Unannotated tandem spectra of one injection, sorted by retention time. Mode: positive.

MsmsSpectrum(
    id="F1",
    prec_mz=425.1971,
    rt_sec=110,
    peak_list={89.0603: 0.05, 90.0642: 0.02, 98.9785: 0.02, 133.0870: 0.06, 134.0910: 0.02, 155.0099: 0.07, 156.0121: 0.02, 239.1464: 0.07, 240.1484: 0.03, 258.2582: 0.02, 302.2762: 0.02, 305.2225: 0.02, 343.1866: 0.03, 365.1714: 0.05, 407.3334: 0.11, 408.2574: 0.28, 408.3405: 0.74, 425.2008: 1.00}
)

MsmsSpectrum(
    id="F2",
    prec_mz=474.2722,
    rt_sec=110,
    peak_list={101.0403: 0.02, 103.0199: 0.06, 145.0686: 0.13, 147.0468: 0.11, 161.0989: 0.02, 189.0947: 0.49, 221.0835: 0.07, 235.1004: 0.05, 277.1467: 0.84, 367.1956: 0.11, 367.2168: 0.02, 415.2700: 0.03, 415.2899: 0.05, 439.2299: 0.05, 457.2292: 0.04, 457.2509: 0.13, 474.2748: 1.00}
)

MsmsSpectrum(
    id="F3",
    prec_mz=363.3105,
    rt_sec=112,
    peak_list={59.0621: 0.09, 89.0645: 0.07, 97.0664: 0.05, 133.0859: 0.12, 135.0818: 0.10, 139.0497: 0.04, 149.0554: 0.10, 195.1202: 0.14, 242.9712: 0.10, 244.1431: 0.04, 251.0198: 0.06, 251.0483: 1.00, 261.2167: 0.08, 303.2220: 0.66, 304.2401: 0.07, 305.2047: 0.04, 310.2432: 0.04, 346.2670: 0.53}
)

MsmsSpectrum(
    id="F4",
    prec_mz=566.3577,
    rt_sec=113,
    peak_list={59.0607: 0.04, 59.0700: 0.02, 95.0867: 0.01, 104.1086: 0.01, 184.0786: 0.01, 339.2747: 0.03, 367.2833: 0.24, 402.2474: 0.01, 426.2551: 0.02, 428.3368: 0.02, 472.1730: 0.03, 508.3039: 0.19, 508.3402: 0.02, 533.2340: 0.05, 566.3550: 1.00}
)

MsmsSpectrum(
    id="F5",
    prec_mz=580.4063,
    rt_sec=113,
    peak_list={184.0739: 0.11, 301.1418: 0.28, 302.1449: 0.28, 302.3080: 0.08, 439.2980: 0.03, 504.3430: 0.04, 520.2657: 0.02, 522.3539: 1.00, 537.2570: 0.07, 580.4054: 0.19}
)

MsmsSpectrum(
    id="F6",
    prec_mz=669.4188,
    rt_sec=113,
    peak_list={302.2995: 0.03, 365.1841: 0.12, 492.3721: 0.04, 528.8041: 0.10, 529.3248: 0.27, 531.3602: 0.28, 532.3528: 0.07, 533.3383: 0.06, 549.2993: 0.03, 609.2401: 0.05, 609.2684: 0.03, 609.3198: 0.53, 609.4269: 0.10, 609.4478: 0.08, 610.3421: 0.06, 651.4554: 0.05, 651.4861: 0.04, 669.4170: 1.00}
)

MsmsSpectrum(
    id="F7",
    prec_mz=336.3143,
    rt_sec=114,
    peak_list={57.0733: 0.02, 89.0613: 0.09, 133.0861: 0.07, 137.1328: 0.03, 151.0963: 0.21, 301.1555: 0.04, 301.2851: 0.04, 319.2854: 1.00, 336.3189: 0.50}
)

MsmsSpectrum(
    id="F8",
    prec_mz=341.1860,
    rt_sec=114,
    peak_list={59.0644: 0.06, 91.0536: 0.03, 123.1208: 0.04, 152.0619: 0.13, 173.1075: 0.02, 182.1160: 0.03, 211.1823: 0.10, 215.0232: 0.02, 229.0447: 0.11, 229.1361: 0.04, 247.0492: 0.09, 265.0724: 0.05, 305.2758: 0.06, 306.2050: 0.04, 323.1894: 0.15, 323.2758: 0.04, 341.1833: 1.00}
)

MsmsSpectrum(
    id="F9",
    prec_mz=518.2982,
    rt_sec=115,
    peak_list={119.0839: 0.02, 145.0703: 0.04, 147.0471: 0.04, 159.0646: 0.03, 191.0813: 0.02, 221.0845: 0.02, 233.1185: 0.02, 313.2685: 0.02, 321.1716: 0.17, 381.2995: 0.04, 457.2091: 0.09, 459.2498: 0.09, 459.2903: 0.04, 475.2195: 0.04, 477.1846: 0.05, 501.2805: 0.03, 501.3852: 0.02, 518.2978: 1.00}
)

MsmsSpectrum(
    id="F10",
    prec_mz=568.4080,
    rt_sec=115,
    peak_list={184.0727: 0.12, 492.3437: 0.06, 510.3553: 1.00, 568.4092: 0.15}
)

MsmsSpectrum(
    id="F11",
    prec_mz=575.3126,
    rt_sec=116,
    peak_list={59.0620: 0.06, 149.0220: 0.15, 149.0452: 0.01, 150.0284: 0.06, 205.0864: 0.09, 206.0829: 0.03, 206.0971: 0.02, 279.1581: 0.27, 280.1642: 0.24, 296.1964: 0.01, 297.1842: 0.05, 297.2396: 0.10, 301.1373: 0.03, 493.3473: 0.01, 558.3081: 0.01, 573.5872: 0.01, 575.3102: 1.00}
)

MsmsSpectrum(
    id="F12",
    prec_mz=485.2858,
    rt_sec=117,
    peak_list={59.0633: 0.04, 81.0683: 0.01, 91.0533: 0.09, 106.1151: 0.03, 133.0984: 0.50, 149.0619: 0.02, 149.0990: 0.08, 169.0924: 0.08, 171.0983: 0.02, 171.1075: 0.09, 179.1175: 0.02, 215.1033: 0.16, 271.1704: 0.08, 425.1955: 0.26, 476.3657: 0.14, 485.2930: 1.00}
)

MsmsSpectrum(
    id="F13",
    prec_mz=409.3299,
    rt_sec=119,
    peak_list={85.1035: 0.04, 151.0742: 0.07, 163.0745: 0.07, 165.0891: 0.08, 177.0934: 0.09, 179.1055: 0.08, 191.1113: 0.08, 219.1410: 0.07, 251.1657: 0.06, 279.1982: 0.06, 307.2307: 0.11, 321.1850: 0.05, 321.2422: 0.05, 373.3139: 0.06, 391.3166: 0.08, 391.3478: 0.05, 392.2877: 0.08, 409.3340: 1.00}
)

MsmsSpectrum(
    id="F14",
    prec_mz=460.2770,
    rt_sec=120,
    peak_list={176.9902: 0.06, 302.1506: 0.02, 348.3000: 0.02, 399.2199: 0.04, 399.2429: 0.02, 400.2658: 0.03, 404.3366: 0.01, 417.2397: 0.65, 425.3181: 0.02, 460.2831: 1.00}
)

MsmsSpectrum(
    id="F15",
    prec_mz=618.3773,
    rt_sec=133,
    peak_list={88.1126: 0.09, 339.2331: 0.02, 411.0417: 0.02, 454.2188: 0.03, 459.1999: 0.02, 499.1669: 0.02, 524.2388: 0.04, 524.2613: 0.02, 533.3470: 0.02, 536.1816: 0.02, 557.1340: 0.05, 558.4268: 0.08, 558.4463: 0.08, 582.2071: 0.08, 601.2701: 0.03, 601.3895: 0.02, 601.4266: 0.04, 618.3763: 1.00}
)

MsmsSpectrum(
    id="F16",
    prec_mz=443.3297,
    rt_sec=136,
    peak_list={59.0661: 0.04, 235.1307: 0.01, 301.1381: 0.01, 301.2088: 0.04, 310.2702: 0.03, 310.2968: 0.01, 361.2361: 0.03, 377.2657: 0.02, 383.1386: 0.01, 383.2417: 0.04, 383.2774: 0.04, 385.2939: 0.01, 410.2242: 0.01, 425.3567: 0.01, 443.3349: 1.00}
)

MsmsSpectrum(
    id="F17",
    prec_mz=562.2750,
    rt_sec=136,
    peak_list={162.9511: 0.05, 282.3108: 0.03, 283.3202: 0.04, 284.1198: 0.04, 284.2930: 0.11, 284.3248: 0.06, 306.0709: 0.02, 379.2380: 0.04, 421.3134: 0.03, 441.2044: 0.75, 459.2145: 0.05, 501.1657: 0.08, 502.1488: 0.03, 502.2610: 1.00, 502.3338: 0.02, 503.2499: 0.13, 503.2696: 0.06, 545.3352: 0.03}
)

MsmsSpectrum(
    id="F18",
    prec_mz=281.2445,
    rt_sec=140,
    peak_list={57.0719: 0.02, 121.0281: 0.04, 122.0309: 0.04, 123.0342: 0.04, 149.0230: 0.59, 150.0265: 0.90, 151.0275: 1.00, 205.0846: 0.04, 206.0888: 0.10, 207.0913: 0.21}
)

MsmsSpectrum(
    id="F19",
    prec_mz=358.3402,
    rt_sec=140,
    peak_list={59.0621: 0.12, 59.0693: 0.03, 152.0621: 0.09, 165.0613: 0.06, 167.0786: 0.05, 215.0293: 0.02, 247.0558: 0.03, 256.9656: 0.20, 265.0596: 0.02, 285.2397: 0.04, 317.2453: 0.03, 323.2944: 0.04, 340.3484: 0.02, 341.0972: 1.00, 341.1680: 0.06, 341.2383: 0.06, 341.3058: 0.04, 341.3453: 0.03}
)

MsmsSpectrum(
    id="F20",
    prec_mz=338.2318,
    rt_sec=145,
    peak_list={59.0627: 1.00, 60.0571: 0.06, 60.0648: 0.16, 60.0844: 0.47, 101.0628: 0.03, 111.1172: 0.07, 149.0193: 0.19, 152.0471: 0.06, 163.1165: 0.08, 279.1563: 0.23, 280.0950: 0.37, 281.2935: 0.11, 296.2000: 0.14, 303.1439: 0.06, 303.1733: 0.26, 303.2618: 0.14, 311.3015: 0.03, 321.2703: 0.15}
)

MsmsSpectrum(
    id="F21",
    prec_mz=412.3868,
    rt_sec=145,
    peak_list={59.0621: 0.48, 69.0752: 0.05, 88.1166: 0.06, 100.1108: 0.05, 101.1068: 0.06, 102.1334: 0.05, 149.0589: 0.06, 150.0600: 0.08, 179.1028: 0.08, 271.1687: 0.10, 327.2246: 0.17, 356.3905: 0.04, 371.2245: 0.12, 376.3213: 1.00, 377.2924: 0.12, 377.3412: 0.21, 394.3676: 0.43, 395.3736: 0.15}
)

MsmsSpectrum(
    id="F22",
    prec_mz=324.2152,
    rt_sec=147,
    peak_list={82.0706: 0.02, 101.0629: 0.03, 135.0790: 0.02, 149.0246: 0.51, 205.0873: 0.29, 223.1077: 0.04, 237.1705: 0.03, 241.1464: 0.02, 279.0925: 0.08, 279.1570: 0.26, 280.1381: 0.03, 289.1576: 0.13, 306.1930: 0.04, 306.2839: 0.05, 307.2257: 0.02, 307.2404: 0.02, 307.2819: 0.02, 324.2129: 1.00}
)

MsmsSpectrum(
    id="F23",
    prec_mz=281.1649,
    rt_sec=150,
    peak_list={121.0285: 0.03, 122.0329: 0.04, 123.0342: 0.03, 149.0227: 0.68, 150.0260: 0.91, 151.0274: 1.00, 205.0884: 0.05, 206.0871: 0.12, 207.0917: 0.19, 281.1658: 0.29}
)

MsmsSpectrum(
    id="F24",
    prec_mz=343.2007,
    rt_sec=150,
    peak_list={95.0806: 0.04, 109.1003: 0.04, 149.1313: 0.03, 163.0772: 0.06, 163.1210: 0.05, 240.2253: 0.05, 290.2841: 0.07, 297.3283: 0.03, 301.1367: 0.09, 301.1518: 0.06, 302.1436: 1.00, 308.3162: 0.10, 325.1934: 0.04, 325.2907: 0.03, 326.1544: 0.03, 326.1830: 0.03, 326.3185: 0.21, 343.1987: 0.65}
)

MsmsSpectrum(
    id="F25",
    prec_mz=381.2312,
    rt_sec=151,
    peak_list={102.1286: 0.03, 289.2561: 0.04, 321.2093: 1.00, 322.2062: 0.04, 363.2877: 0.02}
)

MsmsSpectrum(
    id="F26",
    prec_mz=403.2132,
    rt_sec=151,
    peak_list={59.0622: 0.03, 87.0428: 0.01, 133.0987: 0.01, 259.1514: 0.02, 299.2699: 0.01, 321.2086: 0.60, 329.1595: 0.01, 343.1942: 0.01, 343.2102: 0.06, 362.2249: 0.03, 362.2437: 0.04, 385.3211: 0.03, 386.2165: 0.02, 386.3376: 0.02, 403.2138: 1.00}
)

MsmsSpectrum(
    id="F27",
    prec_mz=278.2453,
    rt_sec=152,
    peak_list={57.0718: 0.03, 98.9761: 0.18, 115.0785: 0.04, 121.0288: 0.04, 123.0777: 0.06, 149.0224: 1.00, 151.0827: 0.03, 158.0109: 0.31, 185.0869: 0.04, 205.0852: 0.31, 218.0663: 0.03, 232.1648: 0.03, 236.1626: 0.03, 243.0258: 0.02, 243.1223: 0.11, 261.0931: 0.02, 261.2348: 0.09, 278.2460: 0.80}
)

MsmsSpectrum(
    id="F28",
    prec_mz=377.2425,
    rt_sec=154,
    peak_list={58.0736: 0.01, 59.0642: 0.02, 88.1118: 0.01, 98.9745: 0.01, 131.0937: 0.01, 160.9918: 0.01, 217.0533: 0.05, 230.2504: 0.03, 235.0637: 0.02, 256.9642: 0.21, 261.0424: 0.04, 295.1890: 0.01, 295.2096: 0.02, 317.0154: 0.05, 321.1854: 0.03, 336.1821: 0.20, 342.3146: 0.03, 377.2456: 1.00}
)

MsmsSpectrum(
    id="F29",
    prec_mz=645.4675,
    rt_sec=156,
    peak_list={89.0562: 0.01, 117.0917: 0.01, 133.0860: 0.06, 141.1654: 0.01, 177.1116: 0.02, 199.1233: 0.01, 270.3164: 0.02, 313.3182: 0.03, 357.3363: 0.03, 363.7859: 0.02, 495.1504: 0.02, 547.3471: 0.06, 601.1912: 0.02, 628.4685: 0.01, 636.9534: 0.21, 645.4653: 1.00}
)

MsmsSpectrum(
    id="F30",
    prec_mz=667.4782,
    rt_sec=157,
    peak_list={89.0630: 0.01, 133.0870: 0.03, 177.1080: 0.02, 221.1364: 0.01, 309.1909: 0.02, 337.3116: 0.02, 357.3550: 0.05, 397.2564: 0.01, 555.2527: 0.02, 557.2497: 0.03, 607.1567: 0.03, 658.9518: 0.12, 667.4805: 1.00}
)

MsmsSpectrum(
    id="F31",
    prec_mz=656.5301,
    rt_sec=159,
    peak_list={257.2413: 0.02, 301.2765: 0.04, 447.3664: 0.03, 526.1728: 0.03, 527.1838: 0.05, 582.2301: 0.02, 582.2565: 0.05, 583.2490: 0.27, 639.3107: 1.00, 639.4965: 0.03, 656.5266: 0.76}
)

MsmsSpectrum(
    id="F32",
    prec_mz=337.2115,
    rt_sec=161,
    peak_list={59.0631: 1.00, 215.1380: 0.03, 279.0919: 0.05, 310.3041: 0.02, 337.2117: 0.72}
)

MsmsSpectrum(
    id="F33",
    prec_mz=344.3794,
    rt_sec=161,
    peak_list={91.0953: 0.02, 98.9847: 0.03, 152.0626: 0.02, 153.0690: 0.03, 174.9927: 0.03, 228.0933: 0.03, 233.0272: 0.02, 251.0409: 0.03, 283.2589: 0.03, 284.0505: 0.02, 303.1484: 0.07, 309.2022: 0.02, 327.0158: 0.06, 327.0781: 0.47, 327.1933: 0.05, 327.2152: 0.02, 327.2830: 0.03, 344.3820: 1.00}
)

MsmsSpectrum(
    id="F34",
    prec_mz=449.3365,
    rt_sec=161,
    peak_list={59.0645: 0.26, 331.2410: 0.04, 347.2184: 0.03, 347.2328: 0.01, 348.2290: 0.08, 408.2423: 0.03, 449.3387: 1.00}
)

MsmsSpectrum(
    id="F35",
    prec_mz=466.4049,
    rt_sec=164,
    peak_list={59.0560: 0.07, 71.0843: 0.04, 89.0603: 0.13, 155.0075: 0.03, 257.2485: 0.16, 294.3159: 0.80, 302.1427: 0.03, 312.3270: 0.50, 315.2871: 0.24, 347.2346: 0.10, 373.3303: 0.04, 392.2824: 0.05, 431.2574: 0.04, 431.3102: 0.04, 448.3141: 0.34, 449.3835: 0.94, 449.4070: 0.12, 466.4107: 1.00}
)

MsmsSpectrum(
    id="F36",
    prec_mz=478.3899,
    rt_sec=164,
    peak_list={59.0632: 0.02, 88.1138: 1.00, 102.1273: 0.03, 149.0257: 0.06, 167.9936: 0.21, 311.1901: 0.03, 443.3318: 0.13, 443.3542: 0.03, 443.3913: 0.06, 461.2786: 0.07, 461.3225: 0.03, 461.4023: 0.23, 478.3933: 0.82}
)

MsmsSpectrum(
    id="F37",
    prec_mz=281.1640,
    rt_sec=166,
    peak_list={121.0278: 0.03, 122.0304: 0.03, 123.0328: 0.02, 149.0227: 0.51, 150.0254: 0.75, 151.0273: 1.00, 205.0869: 0.04, 206.0902: 0.08, 207.0913: 0.21, 281.1620: 0.23}
)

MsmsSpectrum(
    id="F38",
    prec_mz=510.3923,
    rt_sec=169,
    peak_list={86.0984: 0.01, 104.1084: 0.05, 124.9357: 0.01, 124.9991: 0.01, 167.9785: 0.02, 184.0728: 0.06, 449.2414: 0.12, 467.2655: 0.01, 492.3468: 0.03, 492.4495: 0.01, 493.4055: 0.01, 493.4174: 0.01, 510.3853: 1.00}
)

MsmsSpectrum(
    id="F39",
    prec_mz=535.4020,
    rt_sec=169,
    peak_list={89.0611: 0.03, 133.0831: 0.05, 133.0897: 0.02, 155.0954: 0.02, 177.1148: 0.06, 221.1299: 0.05, 256.2827: 0.01, 256.3022: 0.10, 257.3009: 0.09, 313.3073: 0.02, 394.3380: 0.05, 406.2517: 0.02, 414.7717: 0.04, 459.2773: 0.01, 503.3007: 0.03, 526.8879: 0.42, 526.9230: 0.04, 535.3992: 1.00}
)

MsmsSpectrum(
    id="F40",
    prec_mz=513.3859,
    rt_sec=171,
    peak_list={89.0605: 0.06, 133.0841: 0.08, 177.1094: 0.03, 221.1439: 0.03, 240.2287: 0.03, 313.3056: 0.02, 321.2007: 0.02, 363.7873: 0.02, 384.2339: 0.02, 395.2471: 0.02, 452.2555: 0.03, 453.2031: 0.06, 455.2379: 0.02, 496.3595: 0.03, 503.3241: 0.02, 504.8705: 0.39, 505.3755: 0.02, 513.3872: 1.00}
)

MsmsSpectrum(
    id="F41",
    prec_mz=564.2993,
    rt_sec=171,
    peak_list={161.9629: 0.03, 443.2222: 0.45, 461.2369: 0.05, 503.1809: 0.02, 504.2755: 1.00, 564.2966: 0.51}
)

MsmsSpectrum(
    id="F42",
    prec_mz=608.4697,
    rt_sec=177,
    peak_list={133.0837: 0.02, 256.3029: 0.11, 301.1390: 0.01, 309.2782: 0.66, 313.1416: 0.04, 330.1708: 0.01, 467.3730: 0.02, 488.3062: 0.02, 510.2904: 0.02, 526.2589: 0.06, 548.3446: 0.02, 550.3597: 0.01, 591.4055: 0.02, 591.4432: 0.21, 608.4739: 1.00}
)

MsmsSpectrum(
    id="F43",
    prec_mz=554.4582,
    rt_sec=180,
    peak_list={133.0858: 0.03, 207.0318: 0.11, 223.0630: 0.25, 256.2979: 0.04, 266.9986: 0.19, 281.0511: 0.21, 297.0822: 0.06, 311.2921: 0.02, 327.1995: 0.03, 341.0179: 0.03, 355.0692: 0.67, 371.1006: 1.00, 445.1204: 0.02, 519.1397: 0.04, 537.1490: 0.09, 537.4354: 0.29, 554.4629: 0.99}
)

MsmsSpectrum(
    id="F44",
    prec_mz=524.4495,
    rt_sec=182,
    peak_list={57.0732: 0.01, 71.0884: 0.01, 89.0609: 0.04, 104.1080: 0.02, 131.1055: 0.02, 184.0733: 0.08, 256.3018: 0.08, 257.2483: 0.10, 315.2906: 0.14, 339.2876: 0.04, 373.3267: 0.03, 449.3870: 0.01, 489.4343: 0.01, 506.3652: 0.06, 507.4264: 0.47, 524.4515: 1.00}
)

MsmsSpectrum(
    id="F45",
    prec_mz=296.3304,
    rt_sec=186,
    peak_list={121.0271: 0.03, 149.0231: 1.00, 205.0856: 0.16, 279.1595: 0.18, 296.3318: 0.31}
)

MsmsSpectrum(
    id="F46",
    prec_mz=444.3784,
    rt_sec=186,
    peak_list={59.0626: 0.45, 309.2150: 0.30, 309.2351: 0.05, 310.2141: 1.00, 310.2569: 0.04, 311.2903: 0.37, 315.2565: 0.08, 325.3045: 0.08, 325.3218: 0.05, 363.2898: 0.13, 384.2491: 0.17, 384.3288: 0.04, 395.3090: 0.05, 409.3670: 0.05, 426.2697: 0.05, 427.1925: 0.08, 427.3121: 0.12, 427.3737: 0.11}
)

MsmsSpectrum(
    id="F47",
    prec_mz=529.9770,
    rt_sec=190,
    peak_list={57.0730: 0.01, 58.0659: 0.01, 58.0723: 0.02, 140.1431: 0.11, 473.9182: 0.16, 487.2858: 0.02, 512.3319: 0.01, 529.9797: 1.00}
)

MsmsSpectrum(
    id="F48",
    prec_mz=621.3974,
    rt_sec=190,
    peak_list={71.0882: 0.01, 133.0846: 0.03, 256.2940: 0.05, 291.2433: 0.06, 342.3716: 0.06, 342.3955: 0.02, 343.3775: 0.06, 366.3475: 0.10, 526.2375: 0.02, 538.2660: 0.06, 549.8370: 0.18, 556.2839: 0.05, 561.2869: 0.04, 561.3320: 0.03, 612.8801: 0.25, 612.8997: 0.12, 612.9227: 0.03, 621.4025: 1.00}
)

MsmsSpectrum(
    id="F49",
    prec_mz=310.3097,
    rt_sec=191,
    peak_list={58.0659: 0.01, 117.0708: 0.01, 123.1213: 0.02, 131.0781: 0.01, 149.0215: 0.02, 149.1301: 0.01, 209.1233: 0.04, 227.1134: 0.02, 228.2292: 0.03, 237.1163: 0.01, 250.1710: 0.01, 252.1852: 0.01, 265.1897: 0.02, 268.1179: 0.01, 292.3067: 0.01, 293.1748: 0.09, 308.2365: 0.01, 310.3110: 1.00}
)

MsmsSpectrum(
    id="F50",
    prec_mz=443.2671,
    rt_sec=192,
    peak_list={309.2088: 0.89, 323.2244: 0.56, 324.2291: 0.03, 327.2222: 0.03, 383.2501: 0.27, 383.2902: 0.03, 443.2660: 1.00}
)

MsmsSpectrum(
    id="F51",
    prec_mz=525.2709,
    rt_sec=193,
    peak_list={59.0613: 0.04, 213.0003: 0.07, 213.0131: 0.08, 256.2929: 0.03, 256.3005: 0.02, 391.2175: 0.13, 391.2368: 0.09, 405.2054: 0.04, 405.2208: 0.25, 405.2416: 0.12, 465.2333: 0.26, 465.2541: 1.00, 508.4308: 0.07}
)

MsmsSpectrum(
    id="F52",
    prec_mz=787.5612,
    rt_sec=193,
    peak_list={309.2090: 0.20, 383.2488: 0.09, 401.2524: 0.05, 443.2664: 0.85, 503.1964: 0.02, 635.4920: 0.06, 653.5030: 0.08, 667.5211: 0.05, 727.5415: 0.27, 787.5569: 1.00}
)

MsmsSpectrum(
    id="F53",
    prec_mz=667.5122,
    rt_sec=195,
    peak_list={282.3118: 0.01, 282.3196: 0.03, 301.1453: 0.01, 309.2108: 0.18, 323.1560: 0.01, 323.2230: 0.10, 365.2378: 0.01, 383.2473: 0.04, 389.3490: 0.01, 563.2593: 0.01, 607.5019: 0.09, 631.6124: 0.03, 667.5160: 1.00}
)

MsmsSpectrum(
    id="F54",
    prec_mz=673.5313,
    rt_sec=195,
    peak_list={282.3148: 0.03, 283.3170: 0.03, 329.2414: 1.00, 367.2768: 0.14, 389.2637: 0.06, 638.5051: 0.02, 673.5316: 0.98}
)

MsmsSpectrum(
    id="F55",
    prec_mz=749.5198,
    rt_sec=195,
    peak_list={191.1434: 0.16, 367.2875: 0.04, 391.2097: 0.06, 405.2231: 0.07, 452.2216: 0.04, 465.2519: 0.27, 508.2793: 0.05, 615.4649: 0.11, 629.4791: 0.11, 640.3333: 0.04, 642.3337: 0.03, 642.3638: 0.13, 689.5005: 0.89, 696.3909: 0.10, 698.4155: 0.46, 714.4175: 0.04, 732.4263: 0.04, 749.5226: 1.00}
)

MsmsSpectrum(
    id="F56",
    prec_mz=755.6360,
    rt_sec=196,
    peak_list={282.3100: 0.05, 329.2442: 0.30, 365.1299: 0.05, 411.2545: 0.68, 533.2964: 0.15, 537.4177: 0.05, 550.4547: 0.04, 695.4168: 0.09, 695.4891: 0.32, 695.5234: 0.06, 697.4125: 0.09, 722.3920: 0.20, 722.4211: 0.12, 723.3676: 0.19, 738.4258: 0.05, 738.5563: 0.08, 738.5677: 0.05, 755.6312: 1.00}
)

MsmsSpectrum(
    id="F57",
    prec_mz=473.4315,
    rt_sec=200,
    peak_list={59.0613: 0.16, 88.0764: 0.04, 88.1135: 0.69, 301.1378: 0.11, 353.2313: 0.11, 386.2483: 0.02, 413.2660: 1.00, 413.2954: 0.07, 415.2618: 0.02, 417.2473: 0.09, 437.2582: 0.07, 455.3026: 0.14}
)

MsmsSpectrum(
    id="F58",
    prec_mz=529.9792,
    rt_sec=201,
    peak_list={58.0666: 0.01, 140.1421: 0.07, 256.2687: 0.11, 417.3007: 0.01, 417.8515: 0.02, 443.3102: 0.01, 443.3236: 0.01, 473.9131: 0.17, 474.4032: 0.01, 528.2972: 0.02, 529.9803: 1.00}
)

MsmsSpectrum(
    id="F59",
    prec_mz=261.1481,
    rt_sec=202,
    peak_list={98.9761: 1.00, 99.9806: 0.47, 133.0871: 0.10, 140.0065: 0.34, 141.0043: 0.24, 141.0418: 0.14, 158.9969: 0.24, 159.0411: 0.13, 160.0036: 0.21, 160.0318: 0.27, 184.0948: 0.09, 198.1616: 0.11, 200.0214: 0.17, 201.0208: 0.25, 201.0692: 0.25, 220.0636: 0.09, 226.1896: 0.09, 244.1697: 0.09}
)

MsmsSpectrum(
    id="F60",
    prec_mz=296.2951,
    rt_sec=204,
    peak_list={121.0298: 0.03, 149.0230: 1.00, 205.0851: 0.20, 279.1575: 0.22, 296.2944: 0.17}
)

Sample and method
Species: Mus musculus
Study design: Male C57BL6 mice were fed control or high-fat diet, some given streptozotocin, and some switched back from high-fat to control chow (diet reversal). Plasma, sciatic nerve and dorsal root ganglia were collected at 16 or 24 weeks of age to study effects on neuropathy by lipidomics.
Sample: material: dorsal root ganglia; treatment: high-fat diet; time: 24 weeks of age; strain: C57BL/6
Data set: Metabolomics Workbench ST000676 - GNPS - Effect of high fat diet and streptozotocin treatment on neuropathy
